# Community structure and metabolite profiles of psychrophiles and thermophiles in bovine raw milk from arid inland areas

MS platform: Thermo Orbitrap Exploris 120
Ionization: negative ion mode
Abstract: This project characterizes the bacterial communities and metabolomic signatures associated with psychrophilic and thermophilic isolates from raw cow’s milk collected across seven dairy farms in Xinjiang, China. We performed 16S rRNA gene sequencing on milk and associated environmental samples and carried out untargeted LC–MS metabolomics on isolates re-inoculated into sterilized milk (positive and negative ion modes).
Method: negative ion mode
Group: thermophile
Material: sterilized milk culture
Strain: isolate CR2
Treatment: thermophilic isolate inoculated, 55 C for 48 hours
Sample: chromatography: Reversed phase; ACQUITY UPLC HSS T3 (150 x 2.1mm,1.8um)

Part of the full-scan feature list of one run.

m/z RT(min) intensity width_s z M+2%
648.3180 7.07 3.3e5 25 - -
604.4635 7.07 1.4e7 2 1 9
301.2180 7.07 5.8e6 2 1 -
735.5183 7.07 5.0e5 1 - -
632.4553 7.07 3.8e5 2 1 -
657.4977 7.07 3.4e5 6 - -
578.3221 7.07 3.1e5 25 - -
373.2601 7.08 5.3e5 2 - -
767.4783 7.08 4.9e5 5 - -
563.3814 7.08 3.6e5 2 - -
588.4320 7.09 5.1e5 2 - -
827.4999 7.09 4.8e5 3 1 -
591.4315 7.10 2.1e7 3 1 8
766.4764 7.10 1.7e6 4 - -
736.5065 7.10 8.0e5 2 1 30
656.4944 7.10 8.0e5 7 - -
628.4629 7.10 6.1e5 3 1 -
865.3988 7.10 3.8e5 4 1 -
796.3873 7.10 3.1e5 14 - -
381.2077 7.10 3.3e7 9 1 4
586.4527 7.10 2.8e7 3 1 8
598.4527 7.10 2.6e6 2 1 -
686.3783 7.10 9.8e5 2 1 -
499.1442 7.10 8.1e5 6 - -
692.5421 7.10 7.8e5 26 - -
527.1817 7.10 7.3e5 13 1 18
691.3567 7.10 6.3e5 3 1 -
763.4225 7.10 5.0e5 4 1 23
444.2036 7.10 4.9e5 8 - -
664.3949 7.10 4.7e5 11 - -
874.6888 7.10 4.3e5 27 - -
481.1336 7.10 4.3e5 5 - -
726.6273 7.10 4.1e5 27 - -
743.3921 7.10 3.9e5 17 1 -
583.4065 7.10 3.9e5 2 - -
691.1378 7.10 3.9e5 16 - -
904.5388 7.10 3.4e5 15 - -
677.5059 7.10 3.1e5 1 - -
806.6277 7.10 5.9e5 4 1 -
723.4785 7.10 4.2e5 10 - -
411.2081 7.10 4.0e5 3 - -
573.4209 7.11 1.7e6 3 1 -
648.4917 7.11 3.7e5 4 1 -
577.3188 7.12 7.9e5 18 - -
603.4290 7.12 4.0e5 3 - -
615.5406 7.12 3.7e5 4 - -
720.2482 7.12 3.3e5 7 - -
116.9234 7.13 3.9e5 6 - -
116.9336 7.13 3.4e5 11 - -
433.3363 7.13 2.3e6 2 1 -
100.9339 7.13 7.9e5 9 - -
299.2598 7.13 4.9e5 7 - -
716.3881 7.14 1.0e6 3 1 -
720.4920 7.14 5.8e5 27 - -
756.3567 7.14 3.3e5 4 - -
616.4632 7.15 2.4e7 2 1 -
644.4944 7.15 3.5e6 4 1 10
656.4581 7.15 4.9e5 2 - -
559.4055 7.15 4.6e5 2 - -
774.5391 7.15 4.3e5 21 - -
101.7149 7.15 4.2e5 1 - -
642.4790 7.15 1.1e6 3 1 -
419.2843 7.15 4.3e5 3 - -
815.5004 7.16 3.9e8 2 1 17
915.4257 7.16 1.1e7 2 1 25
591.4317 7.16 7.7e6 2 1 9
533.4257 7.16 7.2e6 2 1 7
660.4900 7.16 4.7e6 3 1 15
531.4101 7.16 1.5e6 2 1 -
913.4315 7.16 7.0e5 2 1 -
561.4205 7.16 5.8e5 3 1 -
759.5203 7.16 4.7e5 30 - -
101.7154 7.16 4.6e5 1 - -
132.9005 7.16 4.4e5 4 - -
203.8782 7.16 3.3e5 2 - -
118.9272 7.16 2.4e6 8 - -
640.4631 7.16 1.7e6 3 1 -
234.8204 7.16 5.0e5 6 - -
833.5200 7.16 3.4e5 8 - -
114.9344 7.17 3.4e6 5 - -
116.9235 7.17 5.5e5 8 - -
555.3374 7.17 3.7e5 3 - -
381.3744 7.17 4.3e5 15 - -
699.4962 7.17 3.5e5 3 - -
656.1933 7.17 3.1e5 3 - -
377.1434 7.17 3.1e5 2 - -
277.2179 7.18 2.0e7 3 1 2
239.2022 7.18 5.6e5 5 - -
500.1467 7.18 3.3e5 7 - -
841.5158 7.18 4.7e6 3 1 20
609.4935 7.18 3.6e6 3 1 12
598.4529 7.18 1.7e6 3 1 -
625.4161 7.18 1.6e6 3 1 -
373.2058 7.18 9.4e5 3 1 -
547.4051 7.18 5.7e5 2 - -
723.5796 7.18 4.1e5 3 - -
644.4596 7.18 4.1e5 3 - -
679.4861 7.18 3.6e5 3 - -
371.1568 7.18 3.1e5 3 - -
427.7937 7.19 3.7e5 3 - -
